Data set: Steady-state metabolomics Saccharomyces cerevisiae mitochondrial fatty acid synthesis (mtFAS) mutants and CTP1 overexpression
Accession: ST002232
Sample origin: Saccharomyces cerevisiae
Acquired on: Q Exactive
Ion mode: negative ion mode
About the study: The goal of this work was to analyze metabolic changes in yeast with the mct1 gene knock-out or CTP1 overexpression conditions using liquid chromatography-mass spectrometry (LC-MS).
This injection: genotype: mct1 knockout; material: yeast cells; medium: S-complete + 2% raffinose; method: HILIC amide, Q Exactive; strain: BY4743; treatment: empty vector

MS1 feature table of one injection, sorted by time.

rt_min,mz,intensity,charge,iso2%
11.10,309.076,2.2e6,-,-
11.10,358.032,6.3e6,-,-
11.11,301.065,3.7e6,-,-
11.11,335.003,2.8e6,-,-
11.12,132.025,2.0e6,-,-
11.12,670.078,1.5e6,-,-
11.13,362.994,5.0e6,-,-
11.13,361.996,1.8e6,-,-
11.13,112.938,8.2e6,-,-
11.13,245.046,1.7e6,-,-
11.13,241.012,1.4e6,-,-
11.14,336.001,6.0e6,-,-
11.14,321.049,4.2e6,-,-
11.14,317.039,1.7e6,-,-
11.15,112.938,7.6e6,-,-
11.16,114.056,2.7e6,-,-
11.16,110.073,1.5e6,-,-
11.16,72.009,4.9e6,-,-
11.17,130.088,8.5e6,-,-
11.17,289.997,6.0e6,-,-
11.17,132.022,1.4e6,-,-
11.17,132.025,1.0e7,-,-
11.17,132.025,6.8e6,-,-
11.17,132.024,2.8e6,-,-
11.17,111.009,2.1e6,-,-
11.17,71.016,1.4e6,-,-
11.17,115.921,5.9e6,-,-
11.17,440.177,4.8e6,1,-
11.17,93.046,2.1e6,-,-
11.18,253.987,2.1e6,-,-
11.19,71.016,2.0e6,-,-
11.20,95.025,3.4e6,-,-
11.20,129.020,8.1e6,-,-
11.20,111.020,2.2e6,-,-
11.20,112.938,3.8e6,-,-
11.21,345.014,4.9e6,-,-
11.22,106.041,1.8e6,-,-
11.22,70.030,2.0e6,-,-
11.23,85.030,6.1e6,-,-
11.23,287.037,1.3e6,-,-
11.24,287.049,6.3e6,1,-
11.24,173.009,4.1e6,-,-
11.24,322.982,2.7e6,-,-
11.24,320.987,8.1e6,-,-
11.24,116.007,4.5e6,-,-
11.24,303.023,3.0e6,-,-
11.24,455.097,2.4e6,-,-
11.25,174.041,2.1e6,-,-
11.26,134.035,7.5e6,-,-
11.26,133.038,3.9e6,-,-
11.26,143.976,2.0e6,-,-
11.27,133.028,4.0e6,-,-
11.28,106.041,4.6e6,-,-
11.31,132.038,2.1e6,-,-
11.31,387.023,1.4e6,-,-
11.31,330.055,2.5e6,-,-
11.31,72.010,2.7e6,-,-
11.31,164.072,1.9e6,-,-
11.32,132.026,9.2e6,-,-
11.32,176.034,1.4e6,-,-
11.32,366.048,3.1e6,-,-
11.33,157.026,4.8e6,-,-
11.34,274.961,7.1e6,-,-
11.34,106.041,3.0e6,-,-
11.34,373.061,2.0e6,-,-
11.36,383.114,5.1e6,1,-
11.36,389.133,3.9e6,1,-
11.36,175.042,3.1e6,1,-
11.36,367.046,2.7e6,-,-
11.37,132.026,7.2e6,-,-
11.37,231.955,1.7e6,-,-
11.38,116.072,2.4e6,-,-
11.38,132.039,1.3e6,-,-
11.39,132.026,6.9e6,-,-
11.39,432.139,1.5e6,1,-
11.40,299.101,2.5e6,-,-
11.40,102.056,6.8e6,-,-
11.41,302.101,1.8e6,1,-
11.42,71.014,5.6e6,-,-
11.42,175.042,2.1e6,-,-
11.43,316.116,5.4e6,-,-
11.43,128.040,4.2e6,-,-
11.44,365.051,5.9e6,-,-
11.45,175.041,2.5e6,-,-
11.45,128.040,3.8e6,-,-
11.46,113.036,5.4e6,-,-
11.48,389.035,1.8e6,-,-
11.50,128.040,4.2e6,-,-
11.51,346.029,3.1e6,1,6
11.52,113.036,4.5e6,-,-
11.52,106.041,1.8e6,-,-
11.52,130.088,6.2e6,-,-
11.53,303.023,4.6e6,-,-
11.53,89.025,1.6e6,-,-
11.53,383.985,1.4e6,-,-
11.55,317.039,2.7e6,-,-
11.55,113.036,3.8e6,-,-
11.55,253.987,2.5e6,-,-
11.55,175.061,2.1e6,-,-
11.56,682.128,1.7e6,1,8
11.56,93.046,3.2e6,-,-
11.56,558.064,1.5e6,1,-
11.56,325.055,2.0e6,1,-
11.57,128.040,4.6e6,-,-
11.57,110.073,2.1e6,-,-
11.58,113.036,3.8e6,-,-
11.60,93.046,6.0e6,-,-
11.60,136.052,3.0e6,-,-
11.60,98.025,3.0e6,-,-
11.61,110.073,3.0e6,-,-
11.61,155.060,2.5e6,-,-
11.61,378.935,1.6e6,-,-
11.62,169.986,6.8e6,-,-
11.62,137.036,5.3e6,-,-
11.62,344.032,3.3e6,-,-
11.62,281.108,2.6e6,-,-
11.62,251.097,2.0e6,1,-
11.63,132.034,4.3e6,-,-
11.63,109.041,1.4e6,-,-
11.63,128.040,3.2e6,-,-
11.63,392.951,1.8e6,-,-
11.64,297.060,5.7e6,1,8
11.64,253.947,2.8e6,1,-
11.64,324.071,2.4e6,-,-
11.64,311.076,1.8e6,1,-
11.64,184.002,6.6e6,-,-
11.64,192.018,4.2e6,-,-
11.65,267.963,1.1e7,-,-
11.65,233.087,2.1e6,-,-
11.65,154.069,1.4e6,-,-
11.66,110.073,2.6e6,1,-
11.66,114.937,2.5e6,-,-
11.66,130.931,2.0e6,-,-
11.66,269.961,1.5e6,-,-
11.66,93.046,5.1e6,-,-
11.66,281.979,4.5e6,1,-
11.66,134.048,2.9e6,-,-
11.66,338.087,1.9e6,-,-
11.67,263.097,2.7e6,-,-
11.67,110.073,2.6e6,-,-
11.67,289.995,1.8e6,1,-
11.67,365.940,2.2e6,-,-
11.69,158.989,2.6e6,-,-
11.69,142.975,6.2e6,-,-
11.69,128.040,2.7e6,-,-
11.70,139.976,1.9e6,-,-
11.71,352.945,3.6e6,-,-
11.71,214.049,2.7e6,-,-
11.72,254.968,1.9e6,-,-
11.72,93.046,5.0e6,-,-
11.72,450.922,1.8e6,1,24
11.73,343.865,3.2e6,-,-
11.73,106.041,3.0e6,-,-
11.73,110.073,2.6e6,1,-
11.74,357.881,2.2e6,-,-
11.74,289.985,2.0e6,-,-
11.76,430.845,1.5e6,-,-
11.77,305.909,2.3e6,-,-
11.77,319.925,1.7e6,-,-
11.77,414.831,1.5e6,-,-
11.77,132.034,5.1e6,-,-
11.77,318.852,1.4e6,-,-
11.78,526.824,2.5e6,-,-
11.78,506.747,2.0e6,-,-
11.79,267.953,2.5e6,-,-
11.79,117.020,2.5e6,-,-
11.79,313.855,1.5e6,-,-
11.79,98.965,1.6e6,-,-
11.80,428.847,4.4e6,-,-
11.80,602.726,1.7e6,-,-
11.80,89.025,1.4e6,-,-
11.81,71.014,3.3e6,-,-
11.81,490.733,1.9e6,-,-
11.81,355.034,1.7e6,-,-
11.82,176.934,1.3e6,-,-
11.82,316.854,5.5e6,-,-
11.82,252.915,3.2e6,-,-
11.82,128.040,2.8e6,-,-
11.82,278.981,1.6e6,-,-
11.82,156.927,1.5e6,-,-
11.83,116.929,4.7e6,-,-
11.83,238.892,1.9e6,-,-
11.83,175.937,1.6e6,-,-
11.83,196.885,5.0e6,-,-
11.83,273.003,1.4e6,-,-
11.84,332.868,4.6e6,-,-
11.84,281.969,2.1e6,-,-
11.84,234.891,1.7e6,-,-
11.84,198.974,1.6e6,-,-
11.85,403.555,2.0e6,-,-
11.85,566.636,1.6e6,-,-
11.86,656.553,2.7e6,1,-
11.86,486.669,1.6e6,-,-
11.87,406.772,7.1e6,-,-
11.87,504.749,5.1e6,-,-
11.88,408.770,2.7e6,-,-
11.88,96.957,9.4e6,-,-
11.89,128.040,2.4e6,-,-
11.90,218.877,3.5e6,-,-
11.91,239.077,3.1e6,1,-
11.91,658.551,2.2e6,-,-
11.94,404.044,1.6e6,-,-
11.94,161.046,4.8e6,-,-
11.96,79.957,8.0e6,-,-
11.96,180.060,2.1e6,1,-
11.98,79.957,8.8e6,-,-
12.01,401.130,2.0e6,-,-
12.01,408.770,2.3e6,-,-
12.02,97.960,8.2e6,-,-
12.03,341.109,2.4e6,-,-
12.04,259.839,2.6e6,1,-
12.04,179.883,1.5e6,-,-
12.06,263.097,2.4e6,-,-
12.08,484.672,6.6e6,-,-
12.08,816.530,2.4e6,-,-
12.08,410.756,1.8e6,-,-
12.09,392.756,3.6e6,-,-
12.11,778.574,9.8e6,-,-
12.11,618.597,5.3e6,-,-
12.11,558.064,1.8e6,-,-
12.11,233.086,1.7e6,-,-
12.12,134.916,2.8e6,-,-
12.12,177.922,2.4e6,-,-
12.12,814.532,3.0e6,-,-
12.12,448.713,2.1e6,-,-
12.12,950.455,1.4e6,-,-
12.13,582.638,5.6e6,-,-
12.13,914.497,3.5e6,-,-
12.13,682.604,1.5e6,-,-
12.13,754.522,1.8e6,-,-
12.13,312.790,1.7e6,-,-
12.14,620.595,3.3e6,-,-
12.14,580.640,9.9e6,-,-
12.14,716.565,4.6e6,-,-
12.14,718.563,2.9e6,-,-
12.15,678.608,8.2e6,1,-
12.15,132.030,5.0e6,-,-
12.15,272.837,3.9e6,-,-
12.15,71.186,1.4e6,-,-
12.15,232.871,2.0e6,-,-
12.16,916.494,1.4e6,-,-
12.16,194.937,6.6e6,-,-
12.16,394.753,1.6e6,-,-
12.16,680.605,4.6e6,-,-
12.16,584.637,1.5e6,-,-
12.17,97.960,1.0e7,-,-
12.17,180.922,2.2e6,-,-
12.17,543.686,1.4e6,-,-
12.17,546.680,2.3e6,-,-
12.18,128.040,3.1e6,-,-
12.18,263.958,1.6e6,-,-
12.19,233.883,4.7e6,-,-
12.19,236.877,2.3e6,-,-
12.19,682.128,2.2e6,-,-
12.19,71.186,1.6e6,-,-
12.20,481.979,5.2e6,1,14
12.20,912.500,4.7e6,-,-
12.20,644.648,4.5e6,-,-
12.20,780.571,3.1e6,-,-
12.20,664.117,2.2e6,-,-
12.21,370.803,9.3e6,-,-
12.21,508.723,3.4e6,-,-
12.21,644.030,2.2e6,-,-
12.21,234.888,3.6e6,-,-
12.21,617.902,1.6e6,-,-
12.23,196.932,3.4e6,-,-
12.24,446.018,2.7e6,-,-
12.24,877.920,1.4e6,-,-
12.24,330.842,2.6e6,-,-
12.24,851.792,1.6e6,-,-
12.24,330.851,1.6e6,-,-
12.24,178.913,1.4e6,-,-
12.25,347.059,7.6e6,1,-
12.25,579.946,5.6e6,-,-
12.26,715.870,4.8e6,-,-
12.26,741.998,4.0e6,1,-
12.26,195.927,3.2e6,-,-
12.26,608.079,2.7e6,-,-
12.27,717.867,1.6e6,-,-
12.28,174.041,1.4e6,-,-
12.28,446.030,1.4e6,-,-
12.29,138.971,3.4e6,-,-
12.29,298.069,2.2e6,-,-
12.30,97.960,9.4e6,-,-
12.30,556.919,2.3e6,-,-
12.30,179.883,1.7e6,-,-
12.30,692.842,1.4e6,-,-
12.30,558.113,4.0e6,-,-
12.30,174.937,3.9e6,-,-
12.30,202.072,3.9e6,-,-
12.30,326.979,2.5e6,-,-
12.30,423.002,1.6e6,-,-
12.30,497.102,1.4e6,-,-
12.31,259.839,4.2e6,-,-
12.31,396.037,1.7e6,-,-
12.32,480.962,2.8e6,-,-
12.32,116.929,2.5e6,-,-
12.33,128.040,4.3e6,-,-
12.33,196.885,2.6e6,-,-
12.33,647.065,2.2e6,1,-
12.33,157.026,1.6e6,-,-
12.33,158.939,1.4e6,-,-
12.33,445.981,1.6e6,1,-
12.33,422.954,6.0e6,1,-
12.33,259.013,3.7e6,-,-
12.33,360.984,2.2e6,-,-
12.33,113.036,2.1e6,-,-
12.33,78.959,2.0e6,-,-
12.33,352.833,2.0e6,-,-
12.33,488.756,1.8e6,-,-
12.34,700.971,5.6e6,1,17
12.34,567.052,6.1e6,1,-
12.34,458.952,2.8e6,-,-
12.34,542.085,2.1e6,1,-
12.34,402.995,1.7e6,-,-
12.35,116.072,1.5e6,-,-
12.36,603.004,9.1e6,1,-
12.36,254.865,1.3e6,-,-
12.37,587.030,2.9e6,1,-
12.37,684.997,1.7e6,1,-
12.37,194.934,1.3e6,-,-
12.37,134.916,2.3e6,-,-
12.38,218.905,1.6e6,-,-
12.38,444.118,3.0e6,1,-
12.39,113.025,3.8e6,-,-
12.39,79.957,3.0e6,-,-
12.39,156.991,2.1e6,-,-
12.40,87.009,1.4e6,-,-
12.40,115.004,4.7e6,-,-
12.40,398.016,2.2e6,-,-
12.41,266.958,2.6e6,-,-
12.42,154.062,5.4e6,-,-
12.42,194.937,1.6e6,-,-
12.43,216.919,8.6e6,-,-
12.43,232.893,4.9e6,-,-
12.43,333.059,4.4e6,1,-
12.43,300.049,3.5e6,1,-
12.43,557.080,2.3e6,1,-
12.43,369.967,2.2e6,-,-
12.43,596.992,1.6e6,-,-
12.44,352.852,1.4e6,-,-
12.44,306.076,3.3e6,1,-
12.44,578.009,1.6e6,-,-
12.44,336.878,1.5e6,-,-
12.44,798.033,1.4e6,-,-
12.45,460.146,7.6e6,1,-
12.45,662.102,8.3e6,1,-
12.45,688.172,4.3e6,1,-
12.45,782.060,4.1e6,-,-
12.45,87.009,3.5e6,-,-
12.45,665.145,2.2e6,-,-
12.46,562.036,2.0e6,-,-
12.46,441.073,5.4e6,-,-
12.46,136.041,2.3e6,-,-
12.47,559.128,3.5e6,1,-
12.47,660.013,2.1e6,-,-
12.47,330.879,1.9e6,-,-
12.47,1004.219,4.7e6,1,-
12.47,179.062,3.2e6,-,-
12.47,214.892,2.0e6,-,-
12.47,672.995,1.9e6,-,-
12.47,638.031,4.7e6,1,-
12.47,382.550,1.9e6,-,-
12.48,109.773,1.9e6,-,-
12.48,761.082,3.8e6,-,-
12.48,352.861,2.9e6,-,-
12.48,577.018,2.7e6,-,-
12.48,454.572,2.2e6,-,-
12.48,334.851,1.6e6,-,-
12.49,232.902,5.2e6,-,-
12.49,314.905,5.1e6,-,-
12.49,694.978,4.7e6,1,-
12.49,229.012,3.3e6,-,-
12.50,472.821,1.8e6,-,-
12.50,158.926,5.4e6,-,-
12.50,679.004,5.3e6,1,-
12.50,657.021,2.6e6,-,-
12.50,511.106,2.5e6,-,-
12.50,439.027,2.1e6,-,-
12.50,802.262,1.9e6,-,-
12.51,442.156,8.2e6,1,-
12.51,571.128,1.5e6,-,-
12.51,576.022,4.1e6,-,-
12.51,220.900,1.3e6,-,-
12.51,939.115,2.0e6,-,-
12.51,83.014,1.8e6,-,-
12.51,820.159,1.7e6,-,-
12.51,579.144,1.4e6,-,-
12.51,99.045,1.4e6,-,-
12.51,456.846,1.3e6,-,-
12.52,178.973,5.2e6,-,-
12.52,208.983,4.0e6,-,-
12.52,336.887,3.9e6,-,-
12.52,439.127,3.9e6,-,-
12.52,109.773,2.9e6,-,-
12.52,114.028,2.1e6,-,-
12.52,167.035,1.4e6,-,-
12.52,318.876,2.7e6,-,-
12.52,923.141,2.2e6,-,-
12.52,340.125,2.1e6,-,-
